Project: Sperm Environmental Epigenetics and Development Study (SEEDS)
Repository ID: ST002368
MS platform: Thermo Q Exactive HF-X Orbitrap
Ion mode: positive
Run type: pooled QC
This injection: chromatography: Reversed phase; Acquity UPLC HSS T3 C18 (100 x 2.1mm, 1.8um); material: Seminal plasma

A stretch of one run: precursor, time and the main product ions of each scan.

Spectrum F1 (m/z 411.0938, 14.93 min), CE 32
80.9478 4
99.8546 2
182.2112 2
184.0715 2
227.9250 2
355.2191 3
397.1490 2
411.0936 100

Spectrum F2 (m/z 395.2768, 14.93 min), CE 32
395.0360 1
395.2771 100
395.4611 1

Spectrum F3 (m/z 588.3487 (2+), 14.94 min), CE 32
89.0597 3
133.0856 3
155.0991 1
177.1145 1
233.0657 1
264.2681 1
461.2056 2
588.3488 100
1153.7168 7
1154.6925 3

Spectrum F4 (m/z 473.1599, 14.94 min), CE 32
80.9477 16
165.0212 15
167.0376 21
228.9405 56
289.1487 27
291.1606 30
293.9803 30
306.9893 25
321.0031 22
473.1659 100

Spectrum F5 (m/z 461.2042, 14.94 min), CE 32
80.9474 2
124.9372 4
281.9255 1
461.2023 100

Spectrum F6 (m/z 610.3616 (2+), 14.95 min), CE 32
89.0594 3
133.0856 2
610.3616 100
1197.7239 6
1198.7437 3

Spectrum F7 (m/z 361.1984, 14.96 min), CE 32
80.9478 94
84.9597 100
347.0468 83

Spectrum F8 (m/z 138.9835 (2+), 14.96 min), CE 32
96.6920 100
180.9489 92

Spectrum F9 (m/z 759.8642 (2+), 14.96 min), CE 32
405.8744 12
435.9199 10
439.9159 31
453.9296 11
584.9045 8
596.8945 16
598.8909 100
599.8926 30
757.8652 20
920.8439 11

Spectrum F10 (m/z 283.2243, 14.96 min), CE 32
57.0703 7
69.0701 9
71.0855 8
81.0706 8
84.9597 8
95.0854 8
109.1012 10
121.1018 8
251.1803 7
283.2232 100

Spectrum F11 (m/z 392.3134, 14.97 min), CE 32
80.9488 42
149.0240 100
149.0603 68
150.0278 59
236.1631 73
264.1942 71
266.9825 29
270.2801 48
302.8024 38
360.2211 94

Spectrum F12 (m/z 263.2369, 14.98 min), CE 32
67.0543 45
81.0701 100
95.0857 97
109.1014 77
121.1019 33
123.1166 44
137.1332 29
151.1483 39
208.8841 37
245.2262 72

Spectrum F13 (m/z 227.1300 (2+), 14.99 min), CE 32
57.0701 53
84.9596 45
134.9584 28
195.0989 31
211.1172 100
211.6180 24
212.9423 46
220.1227 66
227.1300 57
309.1016 58

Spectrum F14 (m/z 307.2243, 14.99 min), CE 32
80.9477 6
202.8743 10
204.8736 5
206.8887 6
218.8649 5
220.8806 15
222.8833 9
278.8494 7
292.9660 5
307.2227 100

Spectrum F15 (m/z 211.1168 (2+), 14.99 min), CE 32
99.0810 37
104.9847 45
127.9560 43
132.9794 100
134.9952 69
145.9674 54
159.9818 47
163.0019 65
177.9930 37
178.9852 85

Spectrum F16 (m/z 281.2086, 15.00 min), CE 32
57.0704 83
67.0544 59
81.0702 88
84.9599 65
95.0869 89
109.1012 100
165.0900 78
180.8875 51
208.8829 53
226.8923 59

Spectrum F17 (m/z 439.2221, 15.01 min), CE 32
80.9471 1
176.9928 15
184.0735 2
397.8980 1
439.2215 100

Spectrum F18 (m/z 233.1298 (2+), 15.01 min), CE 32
57.0702 44
145.0170 11
155.0384 13
173.0488 37
189.0461 12
201.0449 59
207.0540 11
219.0264 11
233.1298 100
353.1271 38

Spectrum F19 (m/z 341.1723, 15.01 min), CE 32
309.2013 1
341.1721 100

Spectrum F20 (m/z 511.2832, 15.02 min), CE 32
142.9386 100
145.0175 2
163.0278 3
189.0443 4
207.0545 3
233.0697 9
263.1335 3
307.1599 3
421.2269 3
465.2523 42

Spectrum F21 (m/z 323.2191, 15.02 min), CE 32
72.9375 30
84.9379 22
190.8730 44
191.8799 18
206.8685 26
208.8835 100
218.8674 42
220.8848 18
224.8784 18
308.9350 77

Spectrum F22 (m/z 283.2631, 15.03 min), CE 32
57.0706 57
67.0550 50
69.0704 60
81.0703 78
83.0860 48
84.9601 48
95.0859 100
109.1013 77
121.1018 51
135.1175 56

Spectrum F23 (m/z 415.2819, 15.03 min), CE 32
415.0201 1
415.2820 100
415.4894 1

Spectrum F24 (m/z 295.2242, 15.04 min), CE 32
95.0856 56
107.0855 53
119.0862 62
133.1015 65
185.1327 100
208.8813 81
236.8780 94
250.8949 66
268.9025 59
277.2113 69

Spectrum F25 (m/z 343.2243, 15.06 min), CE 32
240.2356 13
284.2667 13
325.2148 17
343.2283 100

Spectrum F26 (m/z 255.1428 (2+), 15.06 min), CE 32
57.0702 13
84.9598 2
145.0164 2
189.0439 5
207.0536 2
233.0702 7
255.1431 100
277.0959 6
397.1534 13
398.1576 2

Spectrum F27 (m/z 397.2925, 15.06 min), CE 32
239.0405 1
302.7761 1
313.1093 1
397.2922 100

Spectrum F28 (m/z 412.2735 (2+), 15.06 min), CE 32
215.1800 8
357.2787 100
358.2817 18
395.2268 37
410.1835 8
430.2114 9
431.2470 85
432.2476 13
449.2575 56
450.2544 10

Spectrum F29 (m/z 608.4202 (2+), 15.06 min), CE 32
357.2789 100
358.2824 14
395.2256 15
413.2367 24
431.2466 48
449.2578 27
805.5316 21
806.5336 9
823.5415 40
824.5375 15

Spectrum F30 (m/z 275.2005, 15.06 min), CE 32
95.0857 12
119.0856 12
121.1014 11
133.1016 17
135.1169 11
147.1170 20
161.1322 17
239.1796 11
257.1899 13
275.2039 100

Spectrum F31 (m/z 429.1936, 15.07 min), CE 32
156.9795 8
174.9901 52
185.0136 6
203.0205 9
355.1577 8
357.2778 8
373.1672 95
387.1825 10
411.1927 6
429.1935 100

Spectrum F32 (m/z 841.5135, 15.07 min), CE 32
373.1670 35
409.1712 11
411.1882 54
412.2019 23
413.1988 50
429.1953 100
430.2114 14
431.2095 49
449.2218 13
841.5143 39

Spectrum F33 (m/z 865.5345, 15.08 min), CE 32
80.9480 56
129.9087 3
155.1332 3
218.9459 3
437.2646 36
473.2430 100

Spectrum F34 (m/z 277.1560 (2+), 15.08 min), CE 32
57.0702 10
145.0178 1
174.0730 2
189.0437 3
233.0702 4
233.1895 2
235.1696 2
277.1558 100
321.1223 2
441.1806 7

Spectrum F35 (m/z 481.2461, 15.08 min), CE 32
174.9900 9
373.1662 31
391.1809 11
411.1843 17
413.1922 32
419.8537 8
429.1921 100
431.2104 21
449.2211 11
467.2260 8

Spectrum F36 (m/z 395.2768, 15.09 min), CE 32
395.0310 1
395.2772 100
395.4699 1

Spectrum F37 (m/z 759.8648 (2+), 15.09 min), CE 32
405.8742 11
435.9214 11
439.9153 25
453.9285 11
596.8958 17
597.9002 8
598.8907 100
599.8917 32
757.8662 19
920.8337 11

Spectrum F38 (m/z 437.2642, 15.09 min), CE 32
80.9478 61
184.0729 100
412.2929 71

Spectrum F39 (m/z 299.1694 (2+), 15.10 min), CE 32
57.0703 7
161.0642 1
189.0430 2
196.0864 1
233.0691 4
277.0957 2
299.1692 100
321.1208 1
365.1498 1
485.2032 3

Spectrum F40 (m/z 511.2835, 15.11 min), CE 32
80.9477 1
142.9387 100
511.2803 4

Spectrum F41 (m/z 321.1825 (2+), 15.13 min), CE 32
57.0701 6
158.9957 3
173.0111 2
233.0693 4
257.1033 2
275.1155 8
277.0931 2
293.1246 3
321.1799 100
529.2338 2

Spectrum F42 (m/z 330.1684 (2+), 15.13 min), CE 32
57.0702 83
135.0803 22
207.0155 19
251.0431 13
294.6259 54
295.1256 19
330.1659 100
546.2088 12
547.2018 48
548.2137 14

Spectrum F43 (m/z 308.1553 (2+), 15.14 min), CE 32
57.0704 66
80.9484 55
190.8718 32
208.8850 63
221.8823 28
262.8948 28
272.6161 100
273.1168 43
308.1555 85
503.1834 51

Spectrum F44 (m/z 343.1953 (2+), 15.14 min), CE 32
57.0702 4
85.7917 1
183.0800 1
189.0441 1
207.0544 1
233.0687 3
277.0958 2
321.1898 2
343.1955 100
573.2557 1

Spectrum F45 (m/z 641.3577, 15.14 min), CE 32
145.0184 4
163.0280 5
189.0433 7
207.0538 6
233.0695 15
251.0813 3
277.0951 7
321.1236 2
597.3314 4
641.3626 100

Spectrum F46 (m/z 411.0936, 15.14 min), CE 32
80.9480 3
164.9180 3
184.0727 3
411.0927 100

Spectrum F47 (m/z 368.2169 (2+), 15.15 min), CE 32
79.2656 2
92.0477 1
111.0424 1
155.0682 1
199.0946 2
287.1454 2
354.2002 1
368.2170 100
713.4450 51
714.4477 15

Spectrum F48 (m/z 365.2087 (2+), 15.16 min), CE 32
57.0702 4
189.0437 2
196.0865 1
218.8692 1
233.0695 4
277.0945 2
336.9320 2
343.1962 2
365.2088 100
617.2779 1

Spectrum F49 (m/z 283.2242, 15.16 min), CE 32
69.0696 1
71.0853 1
81.0694 1
83.0848 1
84.9596 1
95.0846 2
109.1008 1
123.1166 1
265.2513 1
283.2222 100

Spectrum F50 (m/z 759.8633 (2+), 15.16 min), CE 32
405.8730 10
435.9211 11
439.9153 25
453.9268 11
596.8937 7
598.8909 100
599.8920 35
600.8914 12
757.8728 18
920.8351 10

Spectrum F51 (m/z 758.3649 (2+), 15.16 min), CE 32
189.5976 95
189.6412 61
199.0941 55
596.8973 48
598.8911 100

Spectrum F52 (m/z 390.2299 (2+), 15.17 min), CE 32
84.1561 1
97.5481 1
97.5644 1
155.0682 1
199.0948 1
331.1752 1
390.2298 100
507.2723 1
757.4715 20
758.4736 6

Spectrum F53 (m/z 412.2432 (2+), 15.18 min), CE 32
103.0521 1
103.0686 1
199.0946 1
412.2434 100
801.4990 13
802.5013 5

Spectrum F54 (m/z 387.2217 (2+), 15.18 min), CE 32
57.0702 5
174.0729 1
189.0431 1
233.0696 3
277.0964 2
365.2192 2
365.7096 1
387.2215 100
645.3381 1
757.4775 2

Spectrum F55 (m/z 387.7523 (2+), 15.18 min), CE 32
57.0702 100
152.0604 19
174.0721 19
189.0439 24
233.0703 64
259.0864 16
277.0956 44
365.2131 48
645.3427 26
757.4739 38

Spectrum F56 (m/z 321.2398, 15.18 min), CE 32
57.0701 5
80.9476 5
204.8724 6
205.1576 5
206.8904 7
222.8835 7
233.0679 6
293.1244 7
306.9419 6
321.2362 100

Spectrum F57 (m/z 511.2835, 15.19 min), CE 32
80.9474 1
142.9388 100
420.2242 3
420.7273 2
442.7380 1
511.2896 3

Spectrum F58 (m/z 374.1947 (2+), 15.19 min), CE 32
53.9269 20
57.0704 100
80.9478 23
95.7846 18
97.1783 19
101.8742 17
138.1226 20
284.2665 70
635.2554 46
636.2557 19

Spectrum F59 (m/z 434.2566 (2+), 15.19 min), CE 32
108.5536 1
108.5723 1
434.2567 100
845.5245 11
846.5250 4

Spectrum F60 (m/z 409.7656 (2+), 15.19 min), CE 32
57.0702 100
89.0597 13
189.0420 12
233.0688 27
277.0960 16
387.2202 15
689.3708 88
690.3760 21
801.4967 42
802.4987 14
